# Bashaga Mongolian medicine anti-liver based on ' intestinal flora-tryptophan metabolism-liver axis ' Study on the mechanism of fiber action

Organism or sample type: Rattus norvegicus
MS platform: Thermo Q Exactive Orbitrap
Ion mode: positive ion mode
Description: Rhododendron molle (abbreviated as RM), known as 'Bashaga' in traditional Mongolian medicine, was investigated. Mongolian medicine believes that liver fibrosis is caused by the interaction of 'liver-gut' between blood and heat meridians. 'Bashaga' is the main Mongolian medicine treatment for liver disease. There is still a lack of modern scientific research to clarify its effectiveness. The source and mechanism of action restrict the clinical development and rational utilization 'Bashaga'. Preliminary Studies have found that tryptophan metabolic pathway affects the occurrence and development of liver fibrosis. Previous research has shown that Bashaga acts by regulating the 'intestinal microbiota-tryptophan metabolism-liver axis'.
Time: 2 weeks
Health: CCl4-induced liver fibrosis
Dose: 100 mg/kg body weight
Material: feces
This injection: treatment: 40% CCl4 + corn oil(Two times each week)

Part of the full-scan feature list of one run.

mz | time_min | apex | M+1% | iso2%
481.3289 | 9.98 | 1.2e6 | - | -
112.5200 | 9.98 | 6.4e5 | - | -
455.3515 | 10.02 | 2.1e6 | 31 | -
269.2837 | 10.02 | 2.1e6 | - | -
307.2629 | 10.02 | 2.0e6 | - | -
423.2891 | 10.02 | 2.0e6 | - | -
347.2191 | 10.02 | 1.6e6 | - | -
480.3208 | 10.02 | 1.0e6 | - | -
605.4229 | 10.02 | 9.7e5 | 33 | -
417.3361 | 10.02 | 9.4e5 | - | -
325.2371 | 10.02 | 7.5e5 | - | -
382.3547 | 10.02 | 6.0e5 | - | -
658.4724 | 10.02 | 5.5e5 | - | -
512.5034 | 10.02 | 5.2e5 | - | -
336.3257 | 10.02 | 5.1e5 | - | -
111.1171 | 10.02 | 3.6e5 | - | -
583.4410 | 10.02 | 3.3e5 | - | -
561.3969 | 10.06 | 8.5e5 | - | -
393.3511 | 10.06 | 8.0e5 | - | -
389.3046 | 10.06 | 7.6e5 | - | -
426.2738 | 10.06 | 6.9e5 | - | -
353.2661 | 10.06 | 5.6e5 | - | -
387.2888 | 10.06 | 5.0e5 | - | -
435.3462 | 10.06 | 4.8e5 | - | -
591.3646 | 10.09 | 2.3e6 | - | -
441.2974 | 10.09 | 2.3e6 | - | -
569.3835 | 10.09 | 1.8e6 | - | -
425.3412 | 10.09 | 1.6e6 | - | -
495.3080 | 10.09 | 1.3e6 | - | -
401.3414 | 10.09 | 1.2e6 | - | -
517.3708 | 10.09 | 1.2e6 | - | -
614.4466 | 10.09 | 8.7e5 | 24 | -
550.3864 | 10.09 | 5.4e5 | - | -
228.2322 | 10.09 | 3.4e5 | - | -
400.3288 | 10.09 | 2.8e5 | - | -
500.3786 | 10.09 | 1.8e5 | - | -
468.3896 | 10.13 | 2.4e6 | - | -
226.6188 | 10.13 | 1.9e6 | - | -
303.2316 | 10.13 | 1.7e6 | - | -
247.1321 | 10.13 | 1.1e6 | - | -
473.3447 | 10.13 | 9.3e5 | - | -
413.3413 | 10.13 | 7.1e5 | - | -
265.2523 | 10.13 | 5.2e5 | - | -
382.2435 | 10.13 | 3.6e5 | - | -
165.1638 | 10.13 | 3.2e5 | - | -
322.2737 | 10.16 | 1.9e6 | - | -
429.3187 | 10.16 | 1.5e6 | - | -
437.3024 | 10.16 | 1.4e6 | - | -
570.4206 | 10.16 | 1.4e6 | 29 | -
439.3206 | 10.16 | 1.1e6 | 43 | -
371.2943 | 10.16 | 8.4e5 | 36 | -
411.2870 | 10.16 | 5.7e5 | - | -
413.3047 | 10.16 | 5.6e5 | - | -
483.3443 | 10.16 | 5.5e5 | - | -
525.3159 | 10.16 | 4.6e5 | - | -
132.0352 | 10.16 | 4.4e5 | - | -
335.2575 | 10.16 | 3.0e5 | - | -
319.2841 | 10.20 | 2.4e6 | - | -
525.3396 | 10.20 | 2.3e6 | 35 | -
381.3513 | 10.20 | 2.1e6 | - | -
526.3947 | 10.20 | 2.0e6 | 29 | -
341.2660 | 10.20 | 1.8e6 | - | -
363.3102 | 10.20 | 1.5e6 | - | -
385.2922 | 10.20 | 1.5e6 | - | -
415.3203 | 10.20 | 1.4e6 | 29 | -
455.3139 | 10.20 | 1.4e6 | 26 | -
297.2401 | 10.20 | 1.2e6 | - | -
419.3248 | 10.20 | 1.1e6 | - | -
380.3368 | 10.20 | 9.8e5 | - | -
417.2433 | 10.20 | 6.0e5 | - | -
520.3846 | 10.20 | 5.0e5 | - | -
130.1537 | 10.20 | 4.5e5 | - | -
282.9102 | 10.20 | 3.1e5 | - | -
440.2276 | 10.20 | 2.6e5 | - | -
235.1327 | 10.20 | 2.2e5 | - | -
421.3097 | 10.24 | 1.8e6 | - | -
542.5141 | 10.24 | 1.4e6 | 46 | -
663.4793 | 10.24 | 1.4e6 | 51 | -
531.3485 | 10.24 | 3.6e5 | - | -
619.4174 | 10.24 | 3.3e5 | - | -
499.3392 | 10.24 | 2.8e5 | - | -
610.4150 | 10.24 | 2.5e5 | - | -
445.2767 | 10.24 | 2.1e5 | - | -
279.2317 | 10.27 | 2.3e6 | 22 | -
357.2785 | 10.27 | 2.1e6 | 28 | -
495.3442 | 10.27 | 1.3e6 | 30 | -
112.5195 | 10.27 | 9.7e5 | - | -
335.1512 | 10.27 | 9.7e5 | - | -
446.3255 | 10.27 | 8.8e5 | - | -
352.3207 | 10.27 | 7.5e5 | - | -
471.3460 | 10.27 | 6.1e5 | - | -
439.2842 | 10.27 | 4.3e5 | - | -
482.3684 | 10.31 | 2.2e6 | 22 | -
409.3463 | 10.31 | 2.1e6 | 33 | -
485.3236 | 10.31 | 1.9e6 | - | -
481.3441 | 10.31 | 1.7e6 | - | -
203.1794 | 10.31 | 1.4e6 | - | -
423.2890 | 10.31 | 1.4e6 | - | -
633.4691 | 10.31 | 1.3e6 | - | -
207.1743 | 10.31 | 1.3e6 | - | -
189.1638 | 10.31 | 1.2e6 | - | -
506.3926 | 10.31 | 8.9e5 | - | -
201.1636 | 10.31 | 8.7e5 | - | -
564.4959 | 10.31 | 8.3e5 | - | -
631.4538 | 10.31 | 7.1e5 | - | -
215.1793 | 10.31 | 7.0e5 | - | -
187.1482 | 10.31 | 6.1e5 | - | -
423.3249 | 10.31 | 6.1e5 | - | -
487.3239 | 10.31 | 6.0e5 | - | -
519.3656 | 10.31 | 5.9e5 | - | -
326.2686 | 10.31 | 5.7e5 | - | -
205.1587 | 10.31 | 5.6e5 | - | -
384.3105 | 10.31 | 4.9e5 | - | -
119.0858 | 10.31 | 4.8e5 | - | -
159.1168 | 10.31 | 4.3e5 | - | -
604.4068 | 10.31 | 3.8e5 | 112 | -
468.3531 | 10.31 | 3.4e5 | - | -
117.9598 | 10.31 | 2.8e5 | - | -
414.3446 | 10.31 | 2.4e5 | - | -
247.1673 | 10.31 | 2.0e5 | - | -
425.3412 | 10.34 | 2.1e6 | 37 | -
179.1430 | 10.34 | 1.8e6 | - | -
267.2681 | 10.34 | 1.7e6 | - | -
110.5220 | 10.34 | 1.3e6 | - | -
443.2975 | 10.34 | 1.3e6 | - | -
285.2784 | 10.34 | 1.2e6 | - | -
161.1325 | 10.34 | 8.3e5 | - | -
132.0351 | 10.34 | 7.3e5 | - | -
589.7311 | 10.34 | 7.3e5 | - | -
193.1588 | 10.34 | 7.1e5 | - | -
591.3834 | 10.34 | 7.0e5 | 60 | -
342.2999 | 10.34 | 6.9e5 | - | -
259.2055 | 10.34 | 5.8e5 | - | -
200.2498 | 10.34 | 5.7e5 | - | -
133.5301 | 10.34 | 4.5e5 | - | -
383.3670 | 10.34 | 4.4e5 | - | -
479.3730 | 10.34 | 4.1e5 | - | -
417.7443 | 10.34 | 4.0e5 | - | -
133.0330 | 10.34 | 3.5e5 | - | -
484.2749 | 10.34 | 3.2e5 | - | -
515.3344 | 10.34 | 2.9e5 | - | -
100.0127 | 10.34 | 2.7e5 | - | -
395.3308 | 10.34 | 2.6e5 | - | -
606.3937 | 10.34 | 2.4e5 | - | -
174.9568 | 10.34 | 2.3e5 | - | -
165.0911 | 10.38 | 1.6e6 | - | -
427.3026 | 10.38 | 1.2e6 | - | -
181.1587 | 10.38 | 5.0e5 | - | -
230.1399 | 10.38 | 3.1e5 | - | -
374.3032 | 10.38 | 3.1e5 | - | -
291.2317 | 10.41 | 1.1e6 | - | -
575.0556 | 10.41 | 9.4e5 | 84 | -
152.9949 | 10.41 | 8.2e5 | - | -
566.3894 | 10.41 | 7.3e5 | 55 | -
576.7075 | 10.41 | 4.9e5 | 127 | -
142.9836 | 10.41 | 4.5e5 | - | -
477.3576 | 10.41 | 2.7e5 | - | -
166.9908 | 10.41 | 2.3e5 | - | -
443.3141 | 10.45 | 2.5e6 | - | -
113.0170 | 10.45 | 2.1e6 | - | -
441.2996 | 10.45 | 2.0e6 | - | -
399.2715 | 10.45 | 1.6e6 | - | -
143.9809 | 10.45 | 1.5e6 | - | -
191.1067 | 10.45 | 1.4e6 | - | -
112.5200 | 10.45 | 1.4e6 | - | -
100.5104 | 10.45 | 1.3e6 | - | -
385.3463 | 10.45 | 1.1e6 | - | -
425.3047 | 10.45 | 1.0e6 | - | -
479.2770 | 10.45 | 1.0e6 | - | -
544.3771 | 10.45 | 9.7e5 | 63 | -
545.7055 | 10.45 | 9.5e5 | 111 | -
165.9829 | 10.45 | 9.4e5 | - | -
547.3574 | 10.45 | 9.1e5 | 70 | -
399.3258 | 10.45 | 8.5e5 | - | -
560.3809 | 10.45 | 7.3e5 | 153 | -
151.0755 | 10.45 | 6.8e5 | - | -
562.0326 | 10.45 | 6.4e5 | 96 | -
590.0658 | 10.45 | 5.7e5 | - | -
588.4031 | 10.45 | 5.6e5 | - | -
153.9934 | 10.45 | 5.3e5 | - | -
201.2341 | 10.45 | 4.3e5 | - | -
546.8541 | 10.45 | 3.9e5 | - | -
140.9854 | 10.45 | 3.9e5 | - | -
517.3503 | 10.45 | 3.8e5 | - | -
619.0822 | 10.45 | 3.0e5 | - | -
155.9913 | 10.45 | 2.9e5 | - | -
631.3582 | 10.45 | 2.7e5 | - | -
776.5134 | 10.45 | 2.4e5 | - | -
111.0245 | 10.45 | 2.3e5 | - | -
556.3108 | 10.45 | 2.1e5 | - | -
207.0174 | 10.49 | 2.6e6 | - | -
522.3635 | 10.49 | 1.3e6 | 56 | -
158.9861 | 10.49 | 1.0e6 | - | -
787.5276 | 10.49 | 1.0e6 | 86 | -
532.6821 | 10.49 | 8.4e5 | 64 | -
528.3381 | 10.49 | 8.2e5 | - | -
115.9644 | 10.49 | 7.9e5 | - | -
201.9757 | 10.49 | 7.1e5 | - | -
767.9917 | 10.49 | 5.8e5 | 129 | -
121.0235 | 10.49 | 5.8e5 | - | -
